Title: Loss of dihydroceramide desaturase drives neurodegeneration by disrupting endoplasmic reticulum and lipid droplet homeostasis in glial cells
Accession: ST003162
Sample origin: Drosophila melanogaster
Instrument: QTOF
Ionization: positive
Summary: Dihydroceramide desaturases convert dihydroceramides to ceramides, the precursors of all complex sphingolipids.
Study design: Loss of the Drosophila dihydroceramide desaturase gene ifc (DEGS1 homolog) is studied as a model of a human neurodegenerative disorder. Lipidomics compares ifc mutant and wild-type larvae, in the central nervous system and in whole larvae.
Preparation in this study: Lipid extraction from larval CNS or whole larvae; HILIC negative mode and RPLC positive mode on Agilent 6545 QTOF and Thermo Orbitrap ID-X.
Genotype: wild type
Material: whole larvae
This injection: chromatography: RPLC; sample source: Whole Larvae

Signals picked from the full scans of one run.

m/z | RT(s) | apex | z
144.174 | 1505 | 1.4e3 | -
59.060 | 1506 | 2.0e3 | -
275.277 | 1507 | 1.3e3 | -
258.279 | 1513 | 1.5e3 | -
123.088 | 1514 | 2.3e3 | -
85.910 | 1515 | 1.6e3 | -
97.064 | 1517 | 1.4e3 | -
213.191 | 1517 | 1.5e3 | -
138.128 | 1519 | 1.4e3 | -
452.394 | 1520 | 1.5e3 | -
476.311 | 1521 | 1.3e3 | -
92.012 | 1521 | 1.3e3 | -
123.086 | 1525 | 1.9e3 | -
97.064 | 1527 | 1.4e3 | -
556.442 | 1531 | 1.4e3 | -
138.127 | 1531 | 1.3e3 | -
123.089 | 1531 | 2.1e3 | -
97.065 | 1531 | 1.4e3 | -
727.710 | 1533 | 1.3e3 | -
540.535 | 1534 | 1.4e3 | -
144.175 | 1537 | 1.4e3 | -
96.068 | 1542 | 1.4e3 | -
432.286 | 1547 | 1.4e3 | -
74.096 | 1549 | 1.3e3 | -
123.088 | 1552 | 2.5e3 | -
213.191 | 1558 | 1.3e3 | -
123.090 | 1564 | 2.1e3 | -
93.037 | 1566 | 1.4e3 | -
549.416 | 1566 | 1.4e3 | -
123.088 | 1576 | 2.4e3 | -
258.279 | 1579 | 1.5e3 | -
84.959 | 1579 | 1.3e3 | -
135.003 | 1583 | 1.4e3 | -
395.257 | 1591 | 1.4e3 | -
96.068 | 1592 | 1.4e3 | -
502.317 | 1594 | 1.8e3 | -
228.202 | 1601 | 1.4e3 | -
681.490 | 1602 | 1.4e3 | -
96.068 | 1602 | 1.3e3 | -
93.037 | 1603 | 1.4e3 | -
